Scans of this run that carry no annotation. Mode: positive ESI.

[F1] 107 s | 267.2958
52.989:447;107.089:542;119.084:495;121.060:419;137.047:523;141.065:457;149.069:362;155.005:409;160.992:476;164.114:428;173.102:466;174.105:380;175.080:409;179.984:476;181.086:409;183.079:409;188.096:380;206.083:466;212.069:400;213.087:447;215.124:495;223.041:428;227.047:485;229.045:400;241.126:380;242.964:409;250.148:400;265.135:999

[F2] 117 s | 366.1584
128.052:611;128.120:658;161.072:717;164.079:552;181.081:482;183.095:999;189.065:576;189.084:494;195.060:576;197.022:482;199.084:505;209.073:893;209.105:611;211.095:611;221.075:494;223.099:517;226.054:552;238.097:529;239.053:494;244.108:482;259.109:576;274.039:541;281.175:564;285.164:764;324.078:505;333.249:529;349.201:482;364.265:482

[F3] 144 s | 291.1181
68.984:128;91.054:164;101.928:123;106.065:108;111.039:117;115.052:173;119.050:123;123.044:999;131.053:119;133.062:108;134.103:112;135.014:119;137.028:146;139.039:350;140.041:121;143.051:189;144.071:121;147.046:173;161.057:198;166.025:115;177.053:112;179.073:159;181.066:110;187.118:112;189.059:117;234.031:105;273.108:110;289.143:105

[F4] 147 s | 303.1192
79.968:110;94.041:257;114.045:110;119.060:122;122.035:337;123.042:122;137.059:999;138.096:135;151.074:167;151.098:127;152.057:267;153.023:147;153.073:225;155.029:117;160.991:135;161.059:130;162.113:110;165.077:127;173.096:125;181.062:197;181.086:362;184.081:120;193.125:130;209.063:237;224.046:115;227.062:117;255.056:197;267.075:117

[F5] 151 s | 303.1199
91.067:96;94.049:313;103.063:107;122.044:461;123.052:109;133.040:107;134.049:114;137.069:999;138.073:199;142.903:111;151.051:174;152.078:182;154.082:103;155.055:124;157.072:111;158.084:111;159.088:116;171.020:99;172.070:114;181.077:124;189.093:99;197.082:159;207.082:101;211.087:116;213.106:171;227.100:114;248.123:154;268.182:101

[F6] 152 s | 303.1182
69.038:145;86.944:153;87.022:150;94.041:235;94.056:167;118.075:134;122.036:999;123.043:241;123.963:175;137.009:148;137.060:994;138.064:170;141.069:203;141.843:145;143.001:142;143.080:145;143.144:134;152.062:211;153.071:156;161.059:142;165.068:159;181.063:353;182.076:153;197.062:142;209.059:134;244.096:137;259.105:142;283.196:140

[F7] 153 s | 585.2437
106.075:129;119.047:168;123.045:346;133.064:132;134.871:146;139.041:999;140.042:132;165.055:192;165.091:195;179.067:134;207.065:197;222.109:146;239.126:146;241.142:154;251.128:166;255.082:141;283.117:166;283.144:132;285.164:261;291.086:192;296.113:141;303.083:166;309.135:205;323.115:219;323.143:241;325.163:366;327.153:141;355.177:173

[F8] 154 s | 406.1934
68.967:128;91.056:87;118.888:101;123.044:368;123.072:89;135.081:96;137.079:92;139.058:107;140.063:98;147.043:174;151.039:999;154.031:92;161.077:114;163.035:96;165.057:142;173.070:123;174.163:92;179.067:149;189.061:112;200.988:89;213.043:114;222.035:98;225.054:100;227.122:123;233.070:100;236.024:96;249.130:89;303.086:443

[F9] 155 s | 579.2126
107.062:172;109.042:172;123.056:999;127.053:304;135.060:458;137.038:243;139.052:591;151.055:287;163.054:586;165.071:172;175.064:193;179.057:348;182.071:176;191.056:235;201.082:211;229.069:248;247.087:402;257.070:254;266.097:211;267.144:202;271.091:213;275.083:211;283.092:239;287.085:250;288.098:176;309.155:209;323.184:221;409.132:185

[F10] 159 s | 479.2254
137.059:169;139.039:188;151.038:241;154.062:171;167.073:350;169.059:156;179.035:160;182.057:194;185.083:562;192.080:169;194.059:344;195.060:186;195.104:165;197.078:346;206.057:167;207.061:152;209.082:268;223.096:165;224.097:139;227.093:222;251.089:190;251.128:999;263.091:239;281.100:192;281.134:260;288.127:160;295.122:154;297.129:141

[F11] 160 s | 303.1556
94.040:170;122.036:560;123.044:48;137.060:999;138.061:75;151.076:38;152.063:87;153.071:163;167.080:32;169.065:46;170.071:58;181.067:150;185.097:42;186.065:31;197.058:36;198.066:59;211.072:36;213.094:35;217.132:31;226.061:35;241.085:70

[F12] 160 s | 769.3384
123.044:650;139.039:999;140.042:140;143.051:109;147.045:409;151.040:110;153.056:161;159.001:99;161.059:190;163.039:145;165.055:349;169.049:146;181.049:115;185.080:777;186.082:115;189.056:158;191.146:106;207.064:465;263.106:109;273.072:136;279.065:130;291.087:783;292.088:218;323.141:110;385.214:114;409.183:122;501.154:192;502.156:104

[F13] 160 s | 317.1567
105.036:230;109.066:217;120.887:153;124.049:204;127.039:202;149.058:169;151.037:220;152.048:230;153.056:199;161.062:215;163.039:153;167.033:319;168.038:169;173.062:161;178.062:256;179.034:514;181.086:330;181.993:181;182.058:807;188.058:212;189.019:222;189.052:220;192.077:233;194.057:999;197.084:442;206.059:233;209.089:212;234.082:202

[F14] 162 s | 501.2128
98.975:405;137.062:481;138.063:307;160.827:348;167.075:328;179.036:312;203.032:328;207.072:502;208.060:302;213.053:364;225.116:502;241.108:318;241.141:528;242.148:338;247.088:307;252.042:302;256.118:353;257.103:353;267.119:348;277.084:318;281.132:405;283.151:999;297.132:302;299.146:497;315.140:343;317.077:610;451.260:302;471.118:343

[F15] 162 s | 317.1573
115.055:153;133.027:134;139.036:247;148.054:147;151.040:160;152.048:178;155.033:140;161.032:162;161.058:180;163.035:254;166.064:225;167.037:172;167.072:230;169.051:167;170.061:173;177.052:159;178.062:248;179.034:204;181.087:173;182.057:999;183.062:163;191.069:141;194.058:561;197.084:195;205.045:222;209.052:140;233.051:165;263.093:169

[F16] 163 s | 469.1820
97.043:85;121.067:87;125.057:142;126.062:85;156.083:87;181.051:374;188.999:92;209.076:290;211.095:108;224.132:89;231.080:87;233.080:92;241.139:178;250.073:108;251.128:999;255.121:190;261.962:97;267.121:120;267.155:130;272.094:82;274.075:84;281.137:278;283.115:85;283.150:256;325.067:85;341.096:84;368.116:87;413.323:84

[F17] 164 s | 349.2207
95.013:91;99.043:57;105.035:36;109.028:68;110.037:352;111.044:69;116.921:40;123.005:37;123.043:49;125.060:554;126.062:47;127.040:156;139.038:580;140.044:60;152.049:45;153.055:999;153.954:53;154.062:901;155.033:137;155.065:107;170.060:194;178.078:73;182.061:57;185.081:819;186.081:55;189.075:39;208.086:52;211.072:69

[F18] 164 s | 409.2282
103.056:349;105.068:349;110.846:349;125.003:356;129.076:363;145.020:454;147.041:370;156.054:363;158.022:391;167.061:475;178.060:377;185.083:356;193.061:370;195.059:363;195.113:363;205.119:391;209.076:999;211.093:517;212.069:538;223.094:489;225.108:398;239.091:538;241.141:587;246.051:363;251.120:727;278.157:916;353.118:363;407.184:475

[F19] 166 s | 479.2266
137.061:151;139.040:151;139.076:167;166.060:156;167.069:342;170.058:195;178.062:413;179.034:181;181.087:164;182.059:239;185.080:294;192.079:159;194.059:503;195.059:142;196.071:148;197.082:243;209.081:238;211.063:146;221.083:147;223.095:154;237.109:145;251.088:169;251.127:999;252.125:174;253.129:132;263.092:220;281.099:145;281.134:185

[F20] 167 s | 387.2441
91.056:175;93.074:230;95.090:710;105.073:470;107.089:245;117.071:188;119.091:481;121.069:203;121.106:221;123.085:538;123.123:262;131.090:199;133.106:254;135.122:304;147.119:273;149.101:936;150.107:212;151.081:201;161.140:350;162.141:197;163.084:177;165.134:356;179.152:267;189.137:418;190.137:232;207.149:999;254.157:179;385.237:230

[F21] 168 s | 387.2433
95.098:719;105.083:272;107.102:163;108.067:176;109.077:224;111.093:128;119.101:278;121.077:122;121.118:139;123.097:185;131.100:180;135.102:154;135.134:209;143.076:126;147.107:163;147.136:182;149.116:665;151.170:165;159.098:224;161.154:269;165.148:595;167.132:132;171.137:154;189.152:747;197.069:119;207.164:999;209.181:120;254.179:139

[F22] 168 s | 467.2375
55.996:121;109.049:110;123.031:201;124.055:344;124.869:119;135.143:145;158.075:119;181.074:415;182.078:154;206.110:112;207.082:134;209.107:218;209.146:135;211.138:117;223.119:124;230.847:128;237.141:128;241.173:148;249.149:174;251.159:999;265.172:115;267.159:128;267.192:183;268.109:143;281.172:315;283.189:575;284.201:168;285.108:128

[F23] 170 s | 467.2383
124.048:255;140.056:241;165.063:201;177.138:211;181.061:629;207.114:194;209.093:251;214.033:214;232.090:211;239.139:194;243.143:218;251.148:683;252.149:272;265.163:405;267.142:320;268.110:340;269.157:228;279.147:367;281.159:938;281.203:190;282.163:279;283.175:999;283.226:201;284.180:360;291.198:201;314.173:238;347.049:197;398.078:197

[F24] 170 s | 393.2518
49.912:458;98.979:458;105.076:418;106.087:475;110.984:508;118.066:434;121.069:753;137.028:426;137.104:450;151.038:999;154.055:442;159.084:426;161.071:426;162.067:467;163.066:434;169.072:614;170.124:458;174.097:450;183.065:500;207.026:458;209.020:450;221.076:434;223.086:483;228.091:475;256.112:426;307.119:434;310.274:426;385.703:467

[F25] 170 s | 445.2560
105.070:203;109.064:123;119.086:164;123.080:130;129.068:197;133.064:171;145.070:119;145.101:235;147.080:491;158.070:173;159.080:266;159.117:236;161.097:114;172.088:120;173.132:216;175.076:250;183.116:172;187.112:219;189.091:158;193.087:312;199.109:297;201.126:159;217.123:190;229.122:128;247.132:211;265.145:999;266.151:179;283.165:219

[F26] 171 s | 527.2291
103.051:100;105.082:105;151.041:106;185.042:116;189.092:144;207.102:143;221.076:111;251.124:128;257.134:105;265.106:116;265.143:188;266.141:143;267.119:207;267.153:214;268.156:164;281.102:161;281.136:493;282.865:98;283.152:999;284.147:143;295.146:197;297.154:174;307.114:108;329.086:212;383.135:103;465.181:216;489.753:103;525.284:217

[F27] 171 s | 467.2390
125.061:169;127.111:200;139.038:161;155.066:150;177.069:172;181.052:248;198.003:155;204.101:147;208.102:178;221.804:161;228.184:147;234.077:234;241.763:147;251.130:198;253.103:147;263.077:200;265.138:361;267.157:223;270.067:158;270.136:155;273.072:175;277.100:175;281.135:976;283.153:999;306.151:178;441.179:152;449.161:220;467.243:336

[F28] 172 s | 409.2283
83.068:104;87.974:104;105.080:133;107.059:125;124.056:121;125.016:191;128.058:119;136.080:146;139.074:96;140.094:100;163.050:98;163.098:156;182.138:96;211.121:100;223.115:112;225.130:144;227.128:117;237.123:98;239.157:100;246.104:108;268.104:100;278.192:189;303.117:110;313.185:100;349.151:102;349.215:314;407.229:437;409.223:999

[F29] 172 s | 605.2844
114.065:130;151.055:183;156.967:130;157.112:163;181.063:200;185.102:128;197.089:126;201.234:136;205.070:260;219.125:132;247.162:159;265.169:305;266.176:155;279.140:134;283.178:150;295.145:150;297.139:128;307.147:198;311.173:204;323.179:391;325.159:152;325.193:157;342.214:208;343.239:155;365.174:192;379.186:128;427.188:140;605.278:999

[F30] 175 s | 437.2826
60.950:375;130.079:369;137.100:389;139.038:583;151.046:349;159.080:416;167.069:838;171.056:349;181.050:845;191.058:342;209.080:999;211.093:496;239.090:402;249.108:530;251.124:978;253.141:710;254.098:449;265.985:382;267.154:489;282.100:349;288.093:369;303.000:429;305.150:402;370.317:375;371.144:375;393.187:375;427.166:369;435.186:429

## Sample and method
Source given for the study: LapTop
Acquired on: maXis
Study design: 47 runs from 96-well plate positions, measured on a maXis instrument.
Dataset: LapTop v2
MassIVE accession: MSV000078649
